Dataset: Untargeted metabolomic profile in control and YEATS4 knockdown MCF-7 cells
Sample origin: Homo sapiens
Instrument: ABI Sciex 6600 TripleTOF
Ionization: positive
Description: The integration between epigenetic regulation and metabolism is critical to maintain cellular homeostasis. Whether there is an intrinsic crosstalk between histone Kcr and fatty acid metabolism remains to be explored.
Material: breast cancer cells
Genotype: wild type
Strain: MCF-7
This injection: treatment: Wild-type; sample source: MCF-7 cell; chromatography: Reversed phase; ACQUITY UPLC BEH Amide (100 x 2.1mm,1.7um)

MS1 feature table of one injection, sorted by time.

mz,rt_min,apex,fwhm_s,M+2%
633.118,7.66,1.7e3,4,-
466.003,7.66,1.7e3,7,-
789.220,7.66,1.7e3,4,-
728.427,7.66,1.4e3,4,-
222.038,7.67,1.1e4,13,-
422.053,7.67,4.6e3,4,-
126.007,7.67,3.0e3,7,-
102.095,7.67,2.0e3,6,-
450.037,7.68,4.6e3,13,-
325.058,7.68,3.2e3,4,-
243.082,7.68,1.9e3,4,-
162.120,7.68,1.8e3,7,-
676.704,7.68,1.8e3,4,-
758.251,7.68,1.4e3,11,-
298.106,7.68,1.4e3,9,-
446.101,7.69,1.1e4,2,-
146.986,7.69,8.0e3,11,-
811.643,7.69,4.5e3,3,-
676.367,7.69,4.2e3,2,-
295.074,7.69,3.5e3,3,-
1064.010,7.69,3.2e3,4,-
120.105,7.69,3.0e3,16,-
1014.051,7.69,2.1e3,4,-
518.149,7.69,1.6e3,10,-
438.723,7.71,1.4e4,2,-
399.164,7.71,6.3e3,6,-
876.448,7.71,5.5e3,3,-
332.577,7.71,4.2e3,3,-
629.175,7.71,3.8e3,4,-
555.175,7.71,3.1e3,6,-
608.197,7.71,3.1e3,4,-
588.098,7.71,2.6e3,10,-
102.935,7.71,2.3e3,11,-
812.242,7.71,1.6e3,4,-
177.039,7.71,1.4e3,6,-
531.157,7.72,7.3e3,19,-
266.074,7.72,4.2e3,8,-
417.993,7.72,2.3e3,12,-
816.190,7.72,1.8e3,11,-
610.081,7.72,1.6e3,6,-
